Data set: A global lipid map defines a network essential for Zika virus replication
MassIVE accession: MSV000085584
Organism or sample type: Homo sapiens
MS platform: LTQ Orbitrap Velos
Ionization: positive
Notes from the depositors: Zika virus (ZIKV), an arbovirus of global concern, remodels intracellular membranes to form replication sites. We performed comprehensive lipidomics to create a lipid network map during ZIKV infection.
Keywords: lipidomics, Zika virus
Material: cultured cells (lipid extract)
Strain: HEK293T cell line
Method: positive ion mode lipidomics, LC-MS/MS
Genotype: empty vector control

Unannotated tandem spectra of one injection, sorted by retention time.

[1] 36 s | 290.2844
minor (5-25%): m/z 81.0848, 130.8483, 145.1803, 147.8429, 175.1856, 190.9860, 193.1830, 203.1815, 209.1163, 230.0083, 232.0021, 233.0010, 242.2709, 248.1727, 248.8552, 251.9261, 262.1784, 266.9304, 273.1754
major (25-60%): m/z 202.0488, 222.0829
dominant (60-100%): m/z 272.2073

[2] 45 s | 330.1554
minor (5-25%): m/z 145.0086, 149.1109, 171.9478, 187.0294, 214.2188, 227.0995, 245.0454, 247.8809, 252.0169, 253.1825, 257.0311, 258.1296, 261.2523, 268.3261, 272.8749, 274.1544, 286.9762, 288.2542, 288.8607, 289.7278, 299.9078, 311.2808
major (25-60%): m/z 186.0959, 270.0018, 271.0159, 271.7227
dominant (60-100%): m/z 312.2817, 313.2193

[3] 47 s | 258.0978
trace (0-5%): m/z 214.1051, 232.2764
minor (5-25%): m/z 91.0100, 142.1487, 184.1295, 198.1114, 212.1542, 230.2841
major (25-60%): m/z 241.2089
dominant (60-100%): m/z 240.1878

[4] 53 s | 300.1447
minor (5-25%): m/z 93.0537, 124.1018, 185.1848, 213.1824, 229.2051, 237.0169, 240.2119, 240.9204, 243.0573, 245.0974, 251.2016, 258.0293, 270.0970, 272.1773, 273.2767
major (25-60%): m/z 242.0583
dominant (60-100%): m/z 282.2823, 283.3145

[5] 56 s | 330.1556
trace (0-5%): m/z 258.0977
minor (5-25%): m/z 145.1047, 186.0585
dominant (60-100%): m/z 330.1564

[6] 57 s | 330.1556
minor (5-25%): m/z 145.0973, 163.1783, 185.1133, 207.0447, 213.1564, 238.1610, 239.0377, 246.8478, 248.9419, 250.2578, 258.9148, 268.2312, 273.8769, 306.7090, 313.8633
major (25-60%): m/z 128.8920, 242.1898, 248.1758, 252.1042, 270.0383, 272.9635, 284.3102, 286.2100, 295.2722
dominant (60-100%): m/z 186.1078, 244.9901, 294.1577, 313.2373

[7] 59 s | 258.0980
trace (0-5%): m/z 128.1089, 153.9953, 198.0921, 216.9912
minor (5-25%): m/z 142.1547, 156.1945, 158.1989, 170.1949, 214.0721, 230.2284, 241.0827, 249.3034
dominant (60-100%): m/z 240.2161

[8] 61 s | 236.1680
minor (5-25%): m/z 159.1211, 171.1304, 218.1849
dominant (60-100%): m/z 104.0383

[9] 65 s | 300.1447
trace (0-5%): m/z 214.9048, 264.3072
minor (5-25%): m/z 77.0768, 95.1029, 105.9877, 109.1198, 168.0977, 172.1225, 184.1127, 194.0405, 212.1256, 213.2245, 237.1088, 243.2773, 253.3174, 254.2935, 256.2437, 265.0592, 268.2350, 273.0791
major (25-60%): m/z 239.8142, 255.2842, 283.2607
dominant (60-100%): m/z 282.2304

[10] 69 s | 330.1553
trace (0-5%): m/z 287.8218
minor (5-25%): m/z 73.0237, 170.1058, 175.0201, 186.9622, 216.0735, 238.2905, 239.2560, 242.1558, 244.8416, 248.0351, 254.1512, 258.9890, 267.9949, 272.2696, 272.9167, 286.2433, 287.1514, 288.7913, 292.1270, 311.1421
major (25-60%): m/z 145.1422, 270.2258, 294.1744, 295.0816
dominant (60-100%): m/z 186.1068, 312.3217, 313.2309

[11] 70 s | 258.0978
trace (0-5%): m/z 224.8463
minor (5-25%): m/z 171.0639, 184.1385, 198.0829, 213.8878, 216.1305, 216.9552, 241.1886
dominant (60-100%): m/z 240.2443

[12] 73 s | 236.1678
minor (5-25%): m/z 159.1116, 171.1296, 218.1635
dominant (60-100%): m/z 104.0729

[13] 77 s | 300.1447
trace (0-5%): m/z 168.1562, 211.2616, 216.2111
minor (5-25%): m/z 242.0955, 246.9443, 272.8621, 277.0354
major (25-60%): m/z 283.2979
dominant (60-100%): m/z 282.2048

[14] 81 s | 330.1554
trace (0-5%): m/z 178.0662, 263.2437
minor (5-25%): m/z 97.1201, 106.0569, 133.0162, 145.1364, 146.1756, 162.9986, 214.9521, 216.1401, 246.1683, 256.3026, 259.1964, 284.2325, 285.3314, 313.9597
major (25-60%): m/z 187.1965, 258.0988, 269.3245, 270.1176, 271.0541, 271.9586, 288.7862, 294.2644, 307.1755, 311.8672, 313.3288
dominant (60-100%): m/z 186.0605

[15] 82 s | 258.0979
trace (0-5%): m/z 134.0194, 216.0918, 253.1698
minor (5-25%): m/z 142.0794, 169.9753, 170.9845, 181.9361, 186.1624, 198.0779, 198.7904, 214.1562, 217.0266, 226.2764, 230.2214, 241.1456
dominant (60-100%): m/z 240.2144

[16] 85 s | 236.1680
minor (5-25%): m/z 159.0977, 171.1141
major (25-60%): m/z 218.1867
dominant (60-100%): m/z 104.0391

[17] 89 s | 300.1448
minor (5-25%): m/z 135.0662, 213.1759, 242.0001, 254.0241, 264.1074, 272.2773, 273.1414
major (25-60%): m/z 283.2646
dominant (60-100%): m/z 282.2805

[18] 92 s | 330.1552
trace (0-5%): m/z 172.0869
minor (5-25%): m/z 228.1662, 238.2351, 241.1934, 242.1725, 244.2166, 247.2666, 252.1545, 253.0709, 255.0904, 256.3226, 270.9886, 272.1656, 274.2938, 283.2370, 285.3294, 286.3031, 287.9608, 288.8061, 294.1118, 294.9915, 320.7701
major (25-60%): m/z 186.0587, 270.1345, 272.9881, 311.3434, 313.2574
dominant (60-100%): m/z 312.3752

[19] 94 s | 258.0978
trace (0-5%): m/z 216.1264
minor (5-25%): m/z 171.1443, 213.1492, 214.0931, 217.1487, 230.2430, 241.0917
dominant (60-100%): m/z 240.2240

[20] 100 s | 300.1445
trace (0-5%): m/z 273.2537
minor (5-25%): m/z 106.0438, 225.9823, 238.2456, 242.2611, 258.0998, 281.1612
dominant (60-100%): m/z 282.2584

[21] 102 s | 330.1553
trace (0-5%): m/z 258.0982
minor (5-25%): m/z 145.1047, 186.0586
dominant (60-100%): m/z 330.1566

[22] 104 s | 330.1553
minor (5-25%): m/z 73.0098, 107.0402, 126.1618, 127.1197, 145.1698, 150.0934, 187.0260, 193.1660, 220.2595, 238.2791, 252.2468, 253.0976, 254.1674, 257.8511, 270.9373, 272.1469, 273.0110, 282.2913, 285.0916, 286.1432, 287.2624, 288.9962, 293.7214, 304.0346
major (25-60%): m/z 313.3152
dominant (60-100%): m/z 186.0371, 269.9009, 312.3856

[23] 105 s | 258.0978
trace (0-5%): m/z 215.2600
minor (5-25%): m/z 171.1654, 214.1263, 216.9295, 220.1092, 226.2224
major (25-60%): m/z 241.2449
dominant (60-100%): m/z 240.2175

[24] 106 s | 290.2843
trace (0-5%): m/z 149.1376
minor (5-25%): m/z 147.1005, 159.1338, 171.1311, 205.0524, 213.2549, 218.1724, 229.2821, 232.2737
major (25-60%): m/z 185.9782, 197.2339, 201.9770, 204.1151, 227.1467, 228.2543, 248.2630, 248.9296, 249.8112
dominant (60-100%): m/z 272.2595, 273.1827

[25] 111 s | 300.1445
trace (0-5%): m/z 156.2056, 212.1335, 213.1860, 214.8764, 264.2221, 281.2243
minor (5-25%): m/z 80.9229, 170.1552, 226.1769, 236.0840, 238.1812, 240.9914, 242.2888, 258.0739, 268.1066, 270.7272, 272.2679, 273.2521, 283.1056
dominant (60-100%): m/z 282.3212

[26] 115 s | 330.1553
trace (0-5%): m/z 171.0507, 257.1137, 288.2989, 294.3243
minor (5-25%): m/z 128.8892, 137.1133, 148.0031, 187.0777, 188.1681, 190.1560, 191.8566, 193.1110, 199.1708, 239.1972, 248.1096, 254.1946, 273.2931, 285.1046, 286.1922, 289.0176, 310.8816
major (25-60%): m/z 186.1605, 313.0567
dominant (60-100%): m/z 312.2769

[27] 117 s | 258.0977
minor (5-25%): m/z 184.1544, 198.0085, 198.9935, 214.1207, 226.0995, 230.2349, 231.2615, 235.0901, 241.2377
dominant (60-100%): m/z 240.2513

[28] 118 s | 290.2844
trace (0-5%): m/z 129.0294
minor (5-25%): m/z 118.0630, 122.1050, 144.1470, 158.1181, 162.2085, 186.1435, 207.2646, 211.1570, 215.2702, 227.1981, 230.0675, 231.2184, 232.1883, 242.1057, 248.1505, 249.1095, 255.0805, 274.1153, 281.1633
major (25-60%): m/z 272.1089, 273.1139
dominant (60-100%): m/z 201.9743, 262.2424

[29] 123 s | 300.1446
trace (0-5%): m/z 111.1029
minor (5-25%): m/z 106.0906, 149.9757, 226.2453, 236.2163, 240.1644, 242.3065, 265.3139, 268.3105
major (25-60%): m/z 283.2099
dominant (60-100%): m/z 282.3471

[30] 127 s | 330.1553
trace (0-5%): m/z 287.8780
minor (5-25%): m/z 106.0751, 142.1132, 145.0157, 148.0002, 161.2017, 175.0088, 188.1688, 189.2163, 193.0815, 228.2817, 229.2624, 243.2496, 244.9699, 254.0984, 256.1617, 258.1736, 272.1949, 285.1154, 286.3159, 294.9081, 302.2757
major (25-60%): m/z 251.9566, 273.0098, 293.8459
dominant (60-100%): m/z 186.0927, 269.9041, 313.3388

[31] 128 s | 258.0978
trace (0-5%): m/z 172.0853, 232.2062
minor (5-25%): m/z 171.1552, 198.0809, 213.2194, 216.9281, 226.2411, 240.9150, 258.0973
dominant (60-100%): m/z 240.1993

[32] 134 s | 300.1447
trace (0-5%): m/z 159.1931, 180.9609, 215.2534
minor (5-25%): m/z 122.0267, 212.2022, 226.1405, 241.2133, 255.1970, 258.9980, 264.1574, 273.2594
dominant (60-100%): m/z 282.3316

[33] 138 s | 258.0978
trace (0-5%): m/z 186.0682
minor (5-25%): m/z 142.1830, 143.1894, 143.8916, 156.1718, 172.1614, 216.2564, 216.9443
major (25-60%): m/z 241.1332
dominant (60-100%): m/z 240.1161

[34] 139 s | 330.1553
trace (0-5%): m/z 230.2891, 244.2223, 253.2243, 263.1786, 267.2981
minor (5-25%): m/z 186.0237, 200.9909, 219.2085, 238.2055, 254.2405, 255.0602, 268.2655, 270.2674, 284.0795, 294.1181, 295.2049, 307.0396, 313.2664
dominant (60-100%): m/z 210.1033, 312.3340

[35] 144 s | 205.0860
trace (0-5%): m/z 146.0596, 177.0462, 188.0330
minor (5-25%): m/z 145.1099, 161.1659, 169.2115
dominant (60-100%): m/z 148.9768

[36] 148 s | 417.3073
trace (0-5%): m/z 357.3353
minor (5-25%): m/z 297.1264, 341.3554, 399.3522, 400.2371
major (25-60%): m/z 246.2232, 359.3296
dominant (60-100%): m/z 230.1354

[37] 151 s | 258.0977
trace (0-5%): m/z 230.2231
minor (5-25%): m/z 104.1137, 142.1644, 143.1821, 170.2023, 171.1465, 198.2209, 226.1381
major (25-60%): m/z 241.0707
dominant (60-100%): m/z 240.1376

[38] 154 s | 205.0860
minor (5-25%): m/z 100.9910, 163.0273
major (25-60%): m/z 145.0174, 205.0833
dominant (60-100%): m/z 164.9207

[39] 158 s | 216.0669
trace (0-5%): m/z 126.1648, 159.0606
minor (5-25%): m/z 123.0953, 132.1074, 157.0551, 180.0060, 181.0555, 185.1144, 187.1051, 188.0726, 197.1005, 199.1345
major (25-60%): m/z 84.9996, 175.0251, 184.1669
dominant (60-100%): m/z 128.0312

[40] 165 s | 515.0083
major (25-60%): m/z 104.9923, 268.9992
dominant (60-100%): m/z 186.9957

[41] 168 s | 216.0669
trace (0-5%): m/z 173.1010, 197.1392
minor (5-25%): m/z 154.1076, 156.1022, 157.0417, 199.1425
major (25-60%): m/z 85.0190, 111.0119, 198.1267
dominant (60-100%): m/z 128.0536

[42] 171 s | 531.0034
trace (0-5%): m/z 128.9538
minor (5-25%): m/z 104.9923, 144.9851, 186.9957, 241.0040
major (25-60%): m/z 268.9990
dominant (60-100%): m/z 226.9884

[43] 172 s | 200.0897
minor (5-25%): m/z 72.0203, 115.1067, 125.9180, 155.0512, 158.0677, 159.1907
major (25-60%): m/z 112.0576, 157.1606, 182.0995, 183.1018
dominant (60-100%): m/z 143.1331

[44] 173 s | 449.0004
minor (5-25%): m/z 104.9916, 109.8728, 144.9843, 150.0087, 186.9960, 229.0532, 271.2025
major (25-60%): m/z 202.9218, 226.9891, 284.9242
dominant (60-100%): m/z 128.9535

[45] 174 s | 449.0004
trace (0-5%): m/z 279.3308, 301.1790, 333.0651, 363.2345, 394.7790, 405.7866, 413.0219
minor (5-25%): m/z 282.3139, 290.2150, 350.2816, 377.4323, 379.3932, 385.0759, 389.3628, 394.0983, 417.2672, 430.3160, 432.3362, 433.1147, 440.2116
major (25-60%): m/z 285.0460, 366.9970, 393.2119, 405.0763, 431.4143
dominant (60-100%): m/z 391.0616

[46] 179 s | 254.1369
trace (0-5%): m/z 171.1888, 187.0941, 198.1866
minor (5-25%): m/z 154.0843, 166.1146, 168.1524, 195.1145, 196.2273, 218.9646, 226.1588, 228.0232, 237.2802
major (25-60%): m/z 222.1674
dominant (60-100%): m/z 236.0995

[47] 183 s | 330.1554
trace (0-5%): m/z 258.0978
minor (5-25%): m/z 145.1046, 186.0584
dominant (60-100%): m/z 330.1563

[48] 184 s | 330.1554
trace (0-5%): m/z 138.1004, 140.1027, 209.1161, 284.2630
minor (5-25%): m/z 113.0169, 178.1315, 187.1353, 198.2326, 200.1159, 207.0877, 224.1035, 244.0292, 244.9732, 258.1064, 269.2918, 270.3387, 272.1033, 285.2738, 286.1033, 288.0922, 295.1609, 298.2096, 300.2714, 305.2166
major (25-60%): m/z 186.0327, 248.2158, 313.2877
dominant (60-100%): m/z 312.2932

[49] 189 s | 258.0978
trace (0-5%): m/z 143.1035
minor (5-25%): m/z 184.1254, 212.1534, 226.2466, 230.2906, 231.1012, 232.0959, 241.2266
dominant (60-100%): m/z 240.1367

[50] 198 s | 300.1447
trace (0-5%): m/z 102.1339, 199.2132, 238.2436
minor (5-25%): m/z 106.1449, 158.1412, 176.1554, 213.1962, 215.1295, 254.3061, 255.1534, 258.2805, 266.1681
major (25-60%): m/z 283.2630
dominant (60-100%): m/z 282.2867

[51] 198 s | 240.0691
dominant (60-100%): m/z 152.0167
